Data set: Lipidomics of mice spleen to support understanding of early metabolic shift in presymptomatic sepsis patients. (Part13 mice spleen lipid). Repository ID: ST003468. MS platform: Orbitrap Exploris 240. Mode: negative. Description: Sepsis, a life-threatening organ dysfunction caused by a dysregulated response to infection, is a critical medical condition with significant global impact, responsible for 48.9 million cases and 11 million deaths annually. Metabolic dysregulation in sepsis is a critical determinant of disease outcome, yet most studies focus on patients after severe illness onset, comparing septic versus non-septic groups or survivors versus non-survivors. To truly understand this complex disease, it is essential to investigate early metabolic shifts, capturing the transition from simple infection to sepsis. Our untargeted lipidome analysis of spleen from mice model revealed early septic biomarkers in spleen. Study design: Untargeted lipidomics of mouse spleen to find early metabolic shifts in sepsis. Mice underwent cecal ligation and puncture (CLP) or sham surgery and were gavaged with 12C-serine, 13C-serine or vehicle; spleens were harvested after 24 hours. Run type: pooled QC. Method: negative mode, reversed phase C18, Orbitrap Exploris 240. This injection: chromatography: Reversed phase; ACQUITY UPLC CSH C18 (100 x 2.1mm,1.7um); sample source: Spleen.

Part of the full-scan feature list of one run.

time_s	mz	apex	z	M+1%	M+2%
230	829.095	2.0e6	1	84	-
230	655.159	1.3e6	-	-	-
230	754.076	7.2e5	1	53	-
230	816.073	3.7e5	1	50	-
230	871.046	3.2e5	1	57	-
231	815.034	3.0e5	-	-	-
232	731.066	7.0e5	1	72	-
233	748.146	1.3e6	1	61	51
233	505.051	1.3e6	1	49	27
233	641.107	8.2e5	1	57	41
233	667.141	7.8e5	1	69	46
234	721.128	2.3e6	1	62	93
234	685.151	8.4e5	1	59	58
234	822.116	4.0e5	1	83	48
234	772.043	3.0e5	1	50	-
235	793.985	4.1e5	1	66	100
236	804.014	5.3e5	1	57	69
236	706.097	3.1e5	-	-	-
237	841.502	1.1e6	1	52	20
237	721.149	7.0e5	-	-	-
238	831.093	1.7e6	1	62	47
238	783.113	1.0e6	1	67	45
238	850.016	6.8e5	1	66	72
238	705.097	5.4e5	-	-	-
238	707.095	4.2e5	1	56	-
238	839.990	9.2e5	1	68	109
238	831.960	4.7e5	1	68	59
238	829.962	3.3e5	1	60	-
240	734.018	8.0e5	1	53	88
240	747.046	3.7e5	-	-	-
240	738.015	3.4e5	1	54	-
241	850.038	3.0e5	1	74	-
242	797.125	6.7e5	-	-	-
242	875.142	6.5e5	1	82	60
242	798.127	5.8e5	-	-	-
242	743.139	1.5e6	-	-	-
242	779.036	4.3e5	1	46	-
242	867.517	3.1e5	1	46	-
243	748.147	3.3e6	1	64	53
243	667.141	3.0e6	1	67	50
243	849.110	1.3e6	1	85	62
243	744.137	1.2e6	-	-	-
243	444.106	9.6e5	1	25	83
243	745.138	9.4e5	1	63	35
243	523.060	5.5e5	1	40	37
243	203.087	5.3e5	-	-	-
243	235.926	4.7e5	-	-	-
243	242.943	4.6e5	-	-	-
243	645.101	4.2e5	-	-	-
243	663.089	3.9e5	1	45	-
243	713.147	3.3e5	1	56	-
243	936.109	3.2e5	1	84	-
244	685.151	3.2e6	1	62	49
244	725.122	2.2e6	1	51	-
244	821.116	1.9e6	1	74	68
244	755.114	2.8e6	1	61	52
244	711.147	4.3e5	-	-	-
244	712.149	3.7e5	-	-	-
245	817.502	2.0e6	1	51	13
245	778.035	1.0e6	-	-	-
246	731.155	1.6e6	-	-	-
246	732.155	1.3e6	1	74	34
246	728.121	3.2e5	-	-	-
246	922.077	8.4e5	1	74	91
246	903.152	5.7e5	1	81	73
246	871.164	3.6e5	1	43	49
247	935.107	4.2e5	-	-	-
247	846.011	3.8e5	-	-	-
247	932.106	3.5e5	1	74	72
248	828.094	3.3e6	1	65	49
248	1421.265	4.9e5	1	112	98
248	831.042	3.8e5	1	51	76
248	868.048	3.7e5	-	-	-
248	611.133	3.7e5	1	58	40
248	1420.262	3.3e5	-	-	-
248	1458.238	3.3e5	1	84	68
248	841.072	3.0e5	1	60	46
248	521.082	2.6e6	1	48	30
248	719.149	1.6e6	-	-	-
248	461.116	1.5e6	1	46	-
248	593.122	1.3e6	1	56	-
248	445.085	1.2e6	-	-	-
248	298.047	1.1e6	-	-	-
248	371.066	9.7e5	1	28	20
248	225.025	8.7e5	-	-	-
248	299.043	6.5e5	1	16	-
249	224.027	1.2e6	1	10	-
249	669.119	1.2e6	1	64	48
249	860.111	6.8e5	1	53	28
249	1350.248	4.9e5	1	99	-
249	1360.278	4.9e5	1	104	-
249	299.027	3.3e5	-	-	-
249	655.068	1.6e6	1	56	47
249	815.081	7.7e5	1	81	-
249	859.111	7.6e5	-	-	-
249	844.036	6.3e5	1	74	-
249	781.094	5.8e5	1	71	94
250	768.109	2.0e6	1	59	36
250	667.194	1.1e6	1	60	39
250	834.004	9.3e5	1	70	95
250	711.161	6.9e5	1	57	-
250	731.177	6.3e5	-	-	-
250	1300.293	5.3e5	1	119	-
250	772.135	4.2e5	1	63	57
250	782.161	3.4e5	-	-	-
250	706.109	3.0e5	-	-	-
251	752.047	1.5e6	1	47	13
251	740.021	1.4e6	1	51	57
251	1290.263	8.8e5	1	90	-
251	357.013	3.9e5	1	26	-
251	1271.337	3.8e5	1	76	94
251	738.021	1.2e6	1	54	-
251	645.131	8.1e5	1	60	75
251	754.079	6.1e5	1	55	61
251	800.035	3.6e5	1	44	37
251	798.034	3.1e5	1	53	-
252	744.048	1.4e6	1	63	75
252	713.148	6.7e5	1	60	33
253	727.121	7.5e5	-	-	-
253	734.018	1.2e6	1	53	104
254	210.950	3.6e5	-	-	-
255	804.014	3.6e5	1	62	57
255	579.070	7.4e5	-	-	-
255	894.063	3.4e5	1	73	83
255	654.302	3.1e5	1	31	-
256	669.120	9.6e5	1	61	42
256	846.009	4.3e5	1	67	66
256	873.163	3.3e5	1	66	-
257	828.094	1.4e6	1	67	53
257	719.149	1.0e6	1	66	77
257	595.101	9.9e5	1	54	42
257	371.066	7.4e5	1	33	20
257	298.047	4.7e5	-	-	-
257	731.159	3.7e5	-	-	-
257	225.025	3.6e5	-	-	-
257	746.167	3.4e5	1	72	41
257	732.158	3.3e5	-	-	-
258	793.502	2.5e6	1	47	13
259	834.005	2.2e6	1	69	90
259	815.081	1.5e6	1	69	66
259	844.035	9.4e5	1	76	53
259	859.112	8.0e5	1	70	58
259	781.093	7.5e5	1	68	70
259	748.115	5.4e5	-	-	-
259	715.126	4.9e5	-	-	-
259	785.089	4.3e5	1	63	46
259	219.845	4.0e5	-	-	-
259	869.983	3.0e5	1	71	-
259	655.067	8.4e5	1	65	54
259	871.981	3.7e5	1	54	42
261	716.125	3.7e5	-	-	-
261	798.128	2.1e6	-	-	-
261	580.070	3.8e5	1	55	-
261	854.496	3.1e5	1	56	-
262	867.518	4.3e5	1	56	-
262	891.009	4.1e5	1	57	-
262	699.095	3.6e5	1	50	-
262	974.023	3.4e5	1	73	-
262	963.991	3.2e5	-	-	-
263	849.110	1.9e6	1	80	74
263	731.066	1.6e6	-	-	-
263	732.067	1.3e6	1	71	32
263	906.979	1.1e6	-	-	-
263	779.115	7.3e5	-	-	-
263	431.032	4.5e5	-	-	-
263	819.517	4.2e5	-	-	-
263	965.081	3.3e5	1	70	-
263	924.037	2.4e6	1	74	95
263	934.066	8.8e5	1	88	53
263	938.091	7.4e5	1	62	72
263	782.114	4.7e5	-	-	-
263	912.013	4.3e5	1	92	-
263	820.522	3.9e5	-	-	-
263	731.177	3.6e5	-	-	-
264	461.116	2.0e6	1	37	22
264	507.121	9.0e5	1	41	27
264	787.147	5.3e5	1	66	-
264	869.009	4.2e5	1	75	-
264	879.040	3.6e5	-	-	-
264	948.118	3.0e5	1	72	79
264	799.132	2.9e6	1	51	-
264	905.977	1.9e6	-	-	-
264	903.980	1.6e6	1	67	-
264	907.975	1.2e6	1	74	31
264	871.007	6.3e5	1	67	-
264	780.117	5.6e5	-	-	-
264	881.035	3.4e5	1	60	-
264	820.133	3.1e5	-	-	-
265	1487.286	9.5e5	1	122	-
265	781.115	6.7e5	-	-	-
265	762.150	6.4e5	1	77	32
265	879.194	6.3e5	1	71	94
265	830.094	6.0e5	-	-	-
265	1398.233	6.0e5	1	122	81
265	930.057	5.8e5	-	-	-
265	745.207	5.0e5	-	-	-
265	1397.235	3.9e5	-	-	-
265	929.052	3.8e5	-	-	-
265	976.021	3.3e5	-	-	-
265	815.140	3.2e5	-	-	-
265	857.129	3.1e5	1	76	-
265	811.127	3.0e5	-	-	-
266	717.104	2.9e6	1	60	39
266	653.087	2.0e6	1	47	50
266	886.013	1.3e6	1	79	-
266	203.087	1.3e6	-	-	-
266	761.148	7.8e5	-	-	-
266	203.074	6.5e5	-	-	-
266	1248.218	6.3e5	1	95	92
266	821.120	5.5e5	1	74	53
266	745.049	5.5e5	-	-	-
266	848.043	4.8e5	-	-	-
266	1247.217	4.8e5	-	-	-
266	447.064	4.7e5	-	-	-
266	599.060	4.3e5	-	-	-
266	1158.168	3.5e5	-	-	-
266	874.044	3.0e5	-	-	-
266	797.126	3.1e6	-	-	-
266	371.066	1.5e6	1	36	28
266	824.146	1.4e6	1	70	70
266	1337.266	8.1e5	1	120	-
266	581.049	7.8e5	1	32	29
266	722.049	7.5e5	-	-	-
266	299.026	6.8e5	-	-	-
266	721.145	5.5e5	1	58	-
266	298.047	4.8e5	-	-	-
266	724.049	4.2e5	-	-	-
266	299.044	3.5e5	-	-	-
266	836.109	3.3e5	-	-	-
267	769.502	3.3e6	1	48	14
267	373.045	7.8e5	1	27	23
267	822.063	7.6e5	-	-	-
267	719.148	6.7e5	-	-	-
267	829.094	6.7e5	-	-	-
267	711.129	3.7e5	-	-	-
267	858.071	3.6e5	-	-	-
268	875.142	3.1e6	1	83	67
268	784.050	2.9e6	1	58	41
268	297.047	2.3e6	-	-	-
268	1025.161	2.1e6	1	85	76
268	888.011	1.6e6	1	63	49
268	1116.211	1.4e6	1	86	70
268	1115.211	1.2e6	-	-	-
268	521.082	1.2e6	1	47	39
268	683.135	1.1e6	1	51	36
268	567.088	5.9e5	-	-	-
268	595.099	5.5e5	-	-	-
268	873.045	4.9e5	-	-	-
268	739.051	4.8e5	1	59	54
268	1332.172	4.6e5	1	118	91
268	879.139	4.3e5	-	-	-
268	856.031	4.1e5	1	37	-
268	813.033	4.0e5	-	-	-
268	224.028	3.9e5	-	-	-
268	596.101	3.7e5	1	57	-
268	568.088	3.6e5	-	-	-
268	881.082	3.2e5	-	-	-
268	593.122	2.7e6	1	55	28
268	727.102	1.9e6	1	62	59
268	788.075	1.2e6	1	64	75
268	723.050	6.5e5	-	-	-
268	802.135	6.0e5	-	-	-
268	935.112	5.9e5	1	50	43
268	813.974	5.7e5	1	59	102
268	780.045	5.0e5	-	-	-
268	761.997	4.6e5	1	45	-
268	834.035	4.1e5	-	-	-
268	835.033	3.8e5	1	58	-
268	729.023	3.4e5	1	63	64
268	786.998	3.0e5	-	-	-
268	817.971	3.0e5	-	-	-
269	767.988	2.5e6	1	42	25
269	755.961	1.8e6	1	53	51
269	753.963	1.2e6	1	55	-
269	824.004	9.0e5	1	63	75
269	769.147	3.9e5	-	-	-
269	851.110	3.5e5	-	-	-
269	882.083	3.0e5	1	87	-
270	654.302	1.8e6	1	31	-
270	781.043	3.0e5	-	-	-
271	564.344	1.5e6	1	37	9
271	695.129	7.7e5	1	52	35
271	714.055	3.7e5	1	56	85
271	346.177	3.6e5	-	-	-
272	704.026	3.9e5	1	54	81
275	519.103	2.4e6	1	49	32
275	789.144	2.0e6	1	77	60
275	645.130	3.6e5	1	67	69
275	609.153	3.0e5	1	61	44
276	715.125	4.9e5	-	-	-
276	877.120	4.2e5	1	82	63
276	669.120	2.2e6	1	62	33
276	579.070	1.8e6	-	-	-
276	795.146	6.7e5	1	75	80
276	759.169	3.1e5	1	62	52
278	725.121	9.4e5	1	61	45
278	734.018	6.5e5	1	52	101
278	822.166	4.5e5	1	59	51
278	886.026	4.2e5	-	-	-
278	884.035	3.5e5	1	73	-
278	738.014	3.1e5	-	-	-
278	829.134	1.9e6	1	74	64
278	206.973	1.4e6	-	-	-
278	744.047	9.9e5	1	60	74
278	754.076	4.4e5	-	-	-
279	848.058	3.3e6	1	73	91
279	858.087	2.4e6	1	69	57
280	210.950	3.6e5	-	-	-
280	207.837	3.4e5	-	-	-
280	219.845	5.3e5	-	-	-
280	256.955	3.4e5	-	-	-
281	221.842	3.4e5	-	-	-
281	205.840	3.1e5	-	-	-
281	833.122	3.1e5	1	48	26
282	695.130	6.8e5	1	52	35
282	869.533	4.7e5	1	57	-
282	704.026	3.8e5	-	-	-
282	706.023	3.4e5	-	-	-
282	714.055	3.2e5	1	61	77
283	898.082	3.3e5	-	-	-
284	743.139	2.1e6	1	69	55
284	580.071	9.8e5	-	-	-
284	581.069	7.4e5	-	-	-
284	935.109	3.2e5	-	-	-
284	907.061	3.1e5	-	-	-
284	732.066	2.9e6	1	73	44
284	789.144	2.1e6	-	-	-
284	671.097	1.9e6	-	-	-
284	672.098	1.6e6	-	-	-
284	673.097	1.4e6	1	29	-
284	791.144	8.6e5	-	-	-
285	820.185	2.7e6	-	-	-
285	944.065	6.4e5	-	-	-
285	821.186	2.3e6	1	76	47
285	581.139	1.9e6	1	41	27
285	834.188	9.3e5	-	-	-
285	505.123	7.4e5	-	-	-
285	878.159	5.8e5	-	-	-
285	942.067	5.6e5	-	-	-
285	288.936	5.1e5	-	-	-
286	804.118	3.1e6	-	-	-
286	805.117	2.6e6	1	39	-
286	857.116	1.4e6	-	-	-
286	783.188	1.4e6	-	-	-
286	299.044	1.3e6	-	-	-
286	837.174	9.6e5	1	75	88
286	201.052	8.7e5	-	-	-
286	200.797	6.6e5	-	-	-
286	391.091	5.9e5	-	-	-
286	905.062	5.8e5	-	-	-
286	848.207	5.7e5	-	-	-
286	847.205	5.3e5	-	-	-
286	373.045	5.1e5	-	-	-
286	227.022	4.9e5	-	-	-
286	201.047	4.9e5	-	-	-
287	804.296	3.1e6	-	-	-
287	828.196	2.4e6	-	-	-
287	203.074	2.3e6	-	-	-
287	243.053	2.3e6	-	-	-
287	298.047	2.1e6	-	-	-
287	821.115	1.7e6	1	68	53
287	910.078	1.6e6	1	70	-
287	909.077	1.5e6	-	-	-
287	920.030	1.3e6	1	92	58
287	784.189	1.1e6	1	57	-
287	200.802	1.0e6	-	-	-
287	804.071	1.0e6	-	-	-
287	201.071	9.1e5	-	-	-
287	227.494	8.8e5	-	-	-
287	201.302	6.3e5	-	-	-
287	897.082	6.0e5	-	-	-
287	871.184	5.0e5	-	-	-
287	886.115	4.9e5	-	-	-
287	507.121	1.1e6	-	-	-
287	953.119	9.4e5	1	80	-
287	918.032	9.4e5	-	-	-
287	859.114	6.4e5	-	-	-
287	317.072	5.7e5	-	-	-
288	798.163	2.5e6	1	40	-
289	729.177	1.2e6	1	71	52
289	669.119	1.1e6	1	64	-
289	872.185	4.0e5	-	-	-
290	713.146	1.2e6	1	71	-
290	759.151	1.1e6	1	75	55
291	654.302	1.2e6	1	35	-
291	939.161	7.1e5	1	81	95
291	716.125	4.0e5	1	67	-
291	447.063	3.5e5	-	-	-
292	893.155	2.2e6	1	77	74
292	902.114	2.1e6	1	87	67
292	943.070	3.5e5	-	-	-
293	945.067	3.5e5	-	-	-
293	819.517	1.8e6	1	46	-
293	695.129	4.6e5	-	-	-
295	873.009	3.4e5	-	-	-
296	440.888	4.1e5	-	-	-
296	950.116	3.7e5	-	-	-
296	975.022	3.4e5	-	-	-
296	699.095	3.2e6	1	62	49
296	203.087	1.7e6	-	-	-
